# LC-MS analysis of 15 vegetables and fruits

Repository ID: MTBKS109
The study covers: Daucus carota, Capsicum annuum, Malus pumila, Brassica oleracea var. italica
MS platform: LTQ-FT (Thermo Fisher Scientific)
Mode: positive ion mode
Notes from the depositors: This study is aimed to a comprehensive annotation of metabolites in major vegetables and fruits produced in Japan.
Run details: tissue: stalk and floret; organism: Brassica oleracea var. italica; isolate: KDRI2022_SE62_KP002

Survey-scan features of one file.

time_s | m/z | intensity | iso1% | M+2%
3280 | 343.267 | 8.4e3 | - | -
3292 | 963.255 | 5.7e4 | 51 | -
3292 | 687.430 | 3.9e4 | 39 | -
3292 | 669.425 | 3.3e4 | - | -
3292 | 614.737 | 2.7e4 | - | -
3292 | 845.523 | 1.8e4 | - | -
3292 | 651.410 | 1.2e4 | - | -
3296 | 827.511 | 1.9e4 | - | -
3296 | 577.336 | 6.9e3 | - | -
3306 | 681.383 | 3.5e4 | - | -
3306 | 663.374 | 1.6e4 | - | -
3306 | 367.247 | 1.3e4 | - | -
3309 | 707.218 | 6.1e4 | - | -
3309 | 737.460 | 7.4e3 | - | -
3313 | 493.101 | 7.5e4 | 22 | -
3313 | 510.127 | 6.6e4 | - | -
3313 | 475.091 | 2.3e4 | - | -
3313 | 457.079 | 1.9e4 | - | -
3313 | 633.254 | 1.3e4 | - | -
3328 | 439.159 | 1.1e5 | - | -
3328 | 456.186 | 3.6e4 | - | -
3328 | 825.502 | 2.3e4 | 62 | -
3328 | 802.503 | 1.6e4 | - | -
3328 | 959.685 | 1.3e4 | - | -
3328 | 713.448 | 1.2e4 | - | -
3328 | 341.248 | 7.5e3 | - | -
3332 | 499.184 | 1.2e5 | 27 | -
3332 | 879.380 | 9.0e4 | 50 | -
3332 | 534.221 | 3.3e4 | - | -
3332 | 595.347 | 2.8e4 | - | -
3332 | 888.536 | 2.0e4 | - | -
3332 | 843.509 | 1.7e4 | 44 | -
3332 | 613.357 | 1.5e4 | - | -
3332 | 847.067 | 9.1e3 | - | -
3335 | 501.162 | 7.0e4 | - | -
3335 | 869.527 | 3.6e4 | 49 | -
3335 | 887.536 | 3.0e4 | 54 | -
3335 | 518.190 | 2.2e4 | - | -
3335 | 577.337 | 1.0e4 | - | -
3338 | 545.190 | 4.1e4 | - | -
3338 | 420.297 | 1.9e4 | - | -
3338 | 740.421 | 1.9e4 | - | -
3338 | 562.215 | 1.7e4 | - | -
3338 | 359.261 | 9.5e3 | - | -
3342 | 633.296 | 5.1e4 | 47 | -
3342 | 783.488 | 3.4e4 | 42 | -
3342 | 843.091 | 2.5e4 | - | -
3342 | 613.771 | 2.0e4 | - | -
3342 | 736.522 | 9.8e3 | - | -
3348 | 658.332 | 7.3e4 | 24 | -
3348 | 511.292 | 2.8e4 | - | -
3348 | 801.497 | 2.6e4 | - | -
3348 | 437.143 | 2.3e4 | - | -
3348 | 748.455 | 2.2e4 | - | -
3348 | 817.347 | 2.1e4 | - | -
3348 | 755.462 | 1.2e4 | - | -
3348 | 736.538 | 1.1e4 | - | -
3348 | 846.082 | 8.6e3 | - | -
3348 | 392.288 | 7.8e3 | - | -
3353 | 687.338 | 1.5e4 | - | -
3353 | 199.029 | 1.2e4 | - | -
3353 | 745.532 | 9.6e3 | - | -
3358 | 649.878 | 1.7e4 | - | -
3358 | 690.495 | 1.5e4 | - | -
3358 | 967.433 | 1.2e4 | - | -
3358 | 839.154 | 1.1e4 | - | -
3358 | 749.438 | 7.3e3 | - | -
3363 | 550.312 | 1.3e4 | - | -
3372 | 667.401 | 1.2e4 | - | -
3377 | 879.379 | 9.4e4 | 50 | -
3377 | 534.221 | 7.9e4 | 23 | -
3377 | 499.185 | 4.9e4 | - | -
3377 | 440.193 | 3.6e4 | - | -
3377 | 949.324 | 1.4e4 | - | -
3377 | 612.143 | 1.2e4 | - | -
3377 | 357.244 | 8.0e3 | - | -
3381 | 737.267 | 8.2e4 | - | -
3387 | 750.203 | 2.4e4 | - | -
3387 | 843.504 | 1.4e4 | - | -
3387 | 577.340 | 1.2e4 | - | -
3392 | 633.252 | 6.2e4 | 38 | -
3392 | 341.251 | 9.0e3 | - | -
3398 | 731.457 | 1.5e4 | - | -
3404 | 581.369 | 2.7e4 | - | -
3409 | 615.785 | 1.1e4 | - | -
3409 | 287.221 | 9.4e3 | - | -
3409 | 670.715 | 7.5e3 | - | -
3420 | 566.308 | 1.5e4 | - | -
3424 | 611.343 | 3.7e4 | 38 | -
3424 | 651.336 | 2.1e4 | - | -
3424 | 823.486 | 1.9e4 | - | -
3424 | 575.321 | 1.8e4 | - | -
3424 | 667.306 | 1.4e4 | - | -
3424 | 800.483 | 7.1e3 | - | -
3424 | 359.260 | 7.0e3 | - | -
3428 | 484.179 | 1.0e4 | - | -
3428 | 632.276 | 9.9e3 | - | -
3431 | 265.143 | 8.4e4 | 15 | -
3431 | 247.133 | 2.4e4 | - | -
3431 | 753.438 | 1.4e4 | - | -
3431 | 282.170 | 1.1e4 | - | -
3431 | 309.206 | 8.6e3 | - | -
3435 | 755.455 | 1.6e4 | - | -
3435 | 474.250 | 1.3e4 | - | -
3435 | 611.608 | 7.4e3 | - | -
3438 | 469.137 | 3.8e4 | - | -
3438 | 737.445 | 1.9e4 | 50 | -
3438 | 665.385 | 1.3e4 | - | -
3438 | 690.509 | 1.3e4 | - | -
3438 | 647.379 | 1.2e4 | - | -
3438 | 756.470 | 9.9e3 | - | -
3438 | 846.052 | 7.5e3 | - | -
3441 | 486.164 | 5.0e4 | 24 | -
3441 | 853.360 | 1.1e4 | - | -
3441 | 605.111 | 1.0e4 | - | -
3445 | 426.177 | 2.4e4 | - | -
3445 | 799.488 | 1.5e4 | - | -
3445 | 781.472 | 1.2e4 | - | -
3449 | 618.365 | 1.8e4 | - | -
3454 | 799.476 | 1.3e4 | - | -
3454 | 615.790 | 1.3e4 | - | -
3458 | 641.334 | 7.9e4 | 42 | -
3458 | 429.145 | 2.8e4 | - | -
3458 | 843.095 | 2.7e4 | - | -
3458 | 610.570 | 1.6e4 | - | -
3458 | 967.412 | 1.4e4 | - | -
3463 | 863.386 | 1.1e5 | 58 | -
3463 | 432.197 | 5.1e4 | 63 | -
3463 | 631.275 | 2.8e4 | - | -
3463 | 748.639 | 1.9e4 | - | -
3463 | 467.204 | 1.8e4 | - | -
3463 | 847.059 | 1.2e4 | - | -
3473 | 713.446 | 1.1e5 | 40 | 12
3473 | 695.436 | 7.7e4 | 41 | -
3473 | 515.179 | 6.0e4 | - | -
3473 | 677.425 | 3.5e4 | 52 | -
3473 | 532.205 | 1.9e4 | - | -
3473 | 659.409 | 8.2e3 | - | -
3476 | 587.283 | 1.7e4 | - | -
3476 | 737.453 | 1.0e4 | - | -
3482 | 611.342 | 3.1e4 | - | -
3482 | 597.364 | 1.5e4 | - | -
3488 | 687.340 | 2.4e4 | - | -
3488 | 560.320 | 8.6e3 | - | -
3494 | 303.050 | 3.8e4 | - | -
3494 | 287.221 | 8.2e3 | - | -
3498 | 609.324 | 1.3e4 | - | -
3502 | 579.352 | 2.6e4 | 41 | -
3502 | 799.476 | 1.1e4 | - | -
3502 | 561.345 | 7.1e3 | - | -
3514 | 847.069 | 7.4e3 | - | -
3518 | 715.449 | 7.8e3 | - | -
3520 | 755.457 | 1.1e4 | - | -
3520 | 196.017 | 8.1e3 | - | -
3520 | 355.231 | 7.7e3 | - | -
3523 | 737.443 | 8.5e3 | - | -
3523 | 454.292 | 8.4e3 | - | -
3527 | 631.276 | 3.6e4 | 42 | -
3532 | 497.213 | 1.8e4 | - | -
3532 | 359.261 | 7.6e3 | - | -
3536 | 327.271 | 8.6e3 | - | -
3536 | 562.072 | 6.9e3 | - | -
3539 | 694.430 | 1.4e4 | - | -
3539 | 683.400 | 1.1e4 | - | -
3539 | 392.287 | 7.4e3 | - | -
3543 | 690.427 | 2.6e4 | 45 | -
3543 | 735.430 | 2.5e4 | - | -
3543 | 647.379 | 1.8e4 | - | -
3543 | 665.389 | 1.5e4 | 47 | -
3543 | 753.440 | 1.5e4 | - | -
3543 | 736.537 | 9.1e3 | - | -
3543 | 426.745 | 8.6e3 | - | -
3548 | 852.480 | 4.0e4 | 38 | -
3548 | 351.213 | 3.4e4 | - | -
3548 | 613.790 | 1.8e4 | - | -
3548 | 748.641 | 1.8e4 | - | -
3548 | 751.417 | 1.4e4 | - | -
3548 | 675.413 | 1.3e4 | - | -
3553 | 675.406 | 1.2e4 | - | -
3553 | 433.235 | 7.2e3 | - | -
3556 | 462.269 | 1.1e4 | - | -
3556 | 631.383 | 1.0e4 | - | -
3559 | 615.787 | 1.1e4 | - | -
3559 | 237.087 | 7.6e3 | - | -
3562 | 711.432 | 4.4e4 | 47 | -
3562 | 667.408 | 2.1e4 | - | -
3562 | 962.233 | 1.4e4 | - | -
3562 | 649.391 | 1.2e4 | - | -
3566 | 345.263 | 9.8e4 | - | -
3566 | 363.274 | 5.5e4 | - | -
3569 | 868.478 | 2.1e4 | - | -
3569 | 385.255 | 1.8e4 | - | -
3569 | 552.333 | 1.3e4 | - | -
3573 | 852.359 | 1.7e4 | - | -
3573 | 665.397 | 1.2e4 | - | -
3573 | 751.425 | 1.1e4 | - | -
3573 | 331.128 | 9.2e3 | - | -
3578 | 612.644 | 4.0e4 | - | -
3578 | 967.412 | 2.9e4 | - | -
3578 | 444.295 | 2.8e4 | - | -
3578 | 360.275 | 2.5e4 | - | -
3578 | 959.674 | 2.3e4 | - | -
3578 | 458.275 | 1.7e4 | - | -
3578 | 847.069 | 1.7e4 | - | -
3578 | 580.363 | 9.7e3 | - | -
3583 | 1023.630 | 1.3e5 | - | -
3583 | 352.248 | 1.2e5 | 21 | -
3583 | 383.151 | 1.2e5 | 17 | -
3583 | 585.415 | 9.4e4 | - | -
3583 | 614.740 | 5.2e4 | - | -
3583 | 418.280 | 4.5e4 | - | -
3583 | 195.138 | 3.6e4 | - | -
3583 | 747.086 | 3.6e4 | - | -
3583 | 446.310 | 3.3e4 | - | -
3583 | 460.327 | 3.2e4 | - | -
3583 | 597.360 | 3.1e4 | - | -
3583 | 399.195 | 3.0e4 | - | -
3583 | 374.290 | 3.0e4 | - | -
3583 | 1042.577 | 2.7e4 | - | -
3583 | 852.348 | 2.3e4 | - | -
3583 | 235.169 | 2.1e4 | - | -
3583 | 615.795 | 2.0e4 | - | -
3583 | 373.197 | 1.9e4 | - | -
3583 | 441.938 | 1.4e4 | - | -
3583 | 789.140 | 1.3e4 | - | -
3587 | 649.900 | 2.8e4 | - | -
3587 | 610.563 | 2.6e4 | - | -
3592 | 641.334 | 5.5e4 | - | -
3592 | 693.419 | 4.1e4 | 41 | -
3592 | 561.337 | 1.2e4 | - | -
3597 | 651.313 | 2.2e4 | - | -
3603 | 635.341 | 3.4e4 | - | -
3603 | 595.348 | 3.1e4 | - | -
3603 | 603.281 | 2.4e4 | - | -
3603 | 462.165 | 1.5e4 | - | -
3603 | 541.316 | 1.1e4 | - | -
3607 | 445.137 | 2.1e4 | - | -
3607 | 803.375 | 8.6e3 | - | -
3607 | 522.284 | 8.2e3 | - | -
3607 | 287.222 | 8.1e3 | - | -
3610 | 363.274 | 5.4e4 | - | -
3610 | 529.785 | 1.3e4 | - | -
3610 | 696.437 | 9.0e3 | - | -
3610 | 199.029 | 8.4e3 | - | -
3613 | 735.422 | 7.2e3 | - | -
3615 | 753.444 | 1.2e4 | - | -
3615 | 433.234 | 9.7e3 | - | -
3615 | 522.793 | 9.4e3 | - | -
3615 | 448.252 | 9.0e3 | - | -
3619 | 817.380 | 5.9e4 | 50 | -
3619 | 627.244 | 2.9e4 | 41 | -
3619 | 677.417 | 9.0e3 | - | -
3624 | 962.249 | 1.2e4 | - | -
3624 | 599.376 | 1.1e4 | - | -
3624 | 246.134 | 8.5e3 | - | -
3629 | 733.413 | 1.3e4 | - | -
3629 | 709.418 | 9.2e3 | 51 | -
3629 | 752.930 | 8.1e3 | - | -
3635 | 434.202 | 2.2e4 | - | -
3635 | 447.250 | 2.1e4 | - | -
3635 | 441.946 | 9.5e3 | - | -
3639 | 521.787 | 2.7e4 | 65 | -
3639 | 690.527 | 1.3e4 | - | -
3639 | 839.158 | 9.5e3 | - | -
3639 | 196.017 | 7.5e3 | - | -
3643 | 671.963 | 1.7e4 | - | -
3643 | 694.426 | 8.4e3 | - | -
3647 | 273.075 | 8.3e4 | 19 | -
3647 | 629.260 | 7.7e4 | 38 | -
3647 | 595.238 | 1.6e4 | - | -
3651 | 566.309 | 6.6e4 | 35 | -
3651 | 645.253 | 2.9e4 | 35 | -
3662 | 530.289 | 8.4e3 | - | -
3662 | 443.254 | 7.9e3 | - | -
3662 | 392.285 | 7.9e3 | - | -
3665 | 492.272 | 2.0e4 | - | -
3665 | 474.261 | 1.5e4 | - | -
3665 | 674.481 | 9.3e3 | - | -
3667 | 694.419 | 9.0e3 | - | -
3669 | 534.319 | 2.4e4 | - | -
3669 | 714.459 | 7.0e3 | - | -
3672 | 789.159 | 9.2e3 | - | -
3675 | 442.264 | 1.1e4 | - | -
3675 | 478.294 | 8.0e3 | - | -
3682 | 628.372 | 9.0e3 | - | -
3687 | 461.266 | 6.8e4 | 27 | -
3687 | 647.378 | 2.6e4 | 39 | 18
3687 | 847.055 | 9.2e3 | - | -
3687 | 237.087 | 6.9e3 | - | -
3689 | 629.368 | 3.6e4 | 46 | -
3693 | 635.342 | 2.6e4 | 43 | -
3693 | 665.388 | 2.3e4 | 50 | -
3693 | 651.312 | 2.0e4 | 28 | -
3693 | 846.069 | 7.2e3 | - | -
3697 | 944.348 | 2.2e4 | - | -
3697 | 649.906 | 1.2e4 | - | -
3697 | 967.409 | 1.1e4 | - | -
3700 | 709.418 | 9.8e3 | - | -
3703 | 357.245 | 1.3e4 | - | -
3703 | 596.352 | 9.3e3 | - | -
3705 | 487.290 | 1.8e4 | - | -
3705 | 959.682 | 9.4e3 | - | -
3708 | 649.343 | 7.0e4 | 34 | -
3708 | 833.376 | 6.9e4 | 43 | -
3708 | 849.351 | 4.9e4 | 40 | -
3708 | 325.237 | 4.1e4 | - | -
3708 | 631.333 | 3.7e4 | - | -
3708 | 590.293 | 1.6e4 | - | -
3708 | 425.173 | 1.0e4 | - | -
3708 | 749.401 | 8.6e3 | - | -
3708 | 443.251 | 7.1e3 | - | -
3711 | 199.029 | 7.5e3 | - | -
3715 | 690.503 | 1.3e4 | - | -
3715 | 967.425 | 9.0e3 | - | -
3720 | 613.374 | 1.1e4 | - | -
3720 | 207.159 | 7.0e3 | - | -
3729 | 534.319 | 5.9e4 | 33 | -
3729 | 500.261 | 1.0e4 | - | -
3733 | 561.341 | 7.1e4 | 40 | -
3733 | 750.202 | 2.8e4 | - | -
3733 | 619.344 | 2.0e4 | - | -
3733 | 618.328 | 1.6e4 | - | -
3733 | 562.951 | 1.2e4 | - | -
3733 | 613.691 | 1.1e4 | - | -
3733 | 392.282 | 1.0e4 | - | -
3737 | 714.397 | 7.0e4 | - | -
3737 | 426.194 | 5.8e4 | 32 | -
3737 | 685.438 | 4.5e4 | - | -
3737 | 705.451 | 4.3e4 | - | -
3737 | 843.093 | 2.6e4 | - | -
3737 | 195.138 | 2.3e4 | - | -
3737 | 748.639 | 1.8e4 | - | -
3737 | 847.066 | 1.0e4 | - | -
3737 | 710.414 | 9.1e3 | - | -
3741 | 699.439 | 1.2e5 | 46 | -
3741 | 369.203 | 7.5e4 | 22 | -
3741 | 678.515 | 6.9e4 | - | -
3741 | 625.466 | 6.1e4 | - | -
3741 | 507.367 | 5.1e4 | - | -
3741 | 277.216 | 4.9e4 | - | -
3741 | 643.477 | 4.8e4 | - | -
3741 | 607.458 | 4.1e4 | - | -
3741 | 690.430 | 2.6e4 | - | -
3741 | 612.644 | 2.6e4 | - | -
3741 | 462.342 | 1.9e4 | - | -
3741 | 674.480 | 1.8e4 | - | -
3741 | 401.210 | 1.8e4 | - | -
3741 | 959.669 | 1.6e4 | - | -
3741 | 362.291 | 1.0e4 | - | -
3745 | 852.483 | 7.2e4 | 45 | -
3745 | 610.566 | 1.7e4 | - | -
3745 | 426.745 | 1.7e4 | - | -
3745 | 733.421 | 1.2e4 | - | -
3745 | 670.709 | 1.1e4 | - | -
3745 | 736.555 | 1.1e4 | - | -
3745 | 854.501 | 9.5e3 | - | -
3750 | 847.340 | 3.8e4 | - | -
3750 | 962.244 | 1.7e4 | - | -
3755 | 273.075 | 6.1e4 | - | -
3759 | 836.484 | 9.3e3 | - | -
3763 | 597.362 | 2.9e4 | - | -
3763 | 579.350 | 2.9e4 | - | -
3763 | 595.347 | 2.5e4 | 34 | -
3763 | 674.473 | 1.6e4 | - | -
3766 | 580.362 | 7.8e3 | - | -
3770 | 244.190 | 4.1e4 | - | -
3770 | 226.180 | 2.3e4 | - | -
3770 | 852.355 | 1.5e4 | - | -
3770 | 557.310 | 9.8e3 | - | -
3773 | 207.065 | 1.7e4 | - | -
3773 | 626.383 | 7.4e3 | - | -
3775 | 811.394 | 1.2e5 | 44 | -
3775 | 833.377 | 4.6e4 | 35 | 22
3775 | 239.091 | 4.3e4 | - | -
3775 | 849.351 | 3.8e4 | - | -
3775 | 325.237 | 3.2e4 | - | -
3775 | 487.291 | 1.5e4 | - | -
3775 | 690.523 | 1.3e4 | - | -
3778 | 649.344 | 6.0e4 | 37 | -
3778 | 868.482 | 2.6e4 | 76 | -
3778 | 706.427 | 1.6e4 | - | -
3778 | 793.386 | 1.5e4 | - | -
3778 | 711.433 | 1.4e4 | 62 | -
3778 | 434.744 | 1.3e4 | - | -
3778 | 959.686 | 9.4e3 | - | -
3778 | 841.122 | 7.9e3 | - | -
3781 | 593.332 | 8.9e3 | - | -
3784 | 426.177 | 1.0e4 | - | -
3784 | 613.369 | 8.6e3 | - | -
3789 | 880.521 | 1.7e4 | - | -
3789 | 665.388 | 1.4e4 | 30 | -
3789 | 535.323 | 1.3e4 | - | -
3792 | 674.480 | 1.3e4 | - | -
3792 | 440.763 | 7.8e3 | - | -
3796 | 964.823 | 1.2e4 | - | -
3799 | 303.216 | 1.6e4 | - | -
3801 | 249.015 | 1.2e4 | - | -
3801 | 490.258 | 8.0e3 | - | -
3801 | 239.164 | 7.4e3 | - | -
3805 | 647.370 | 7.6e3 | - | -
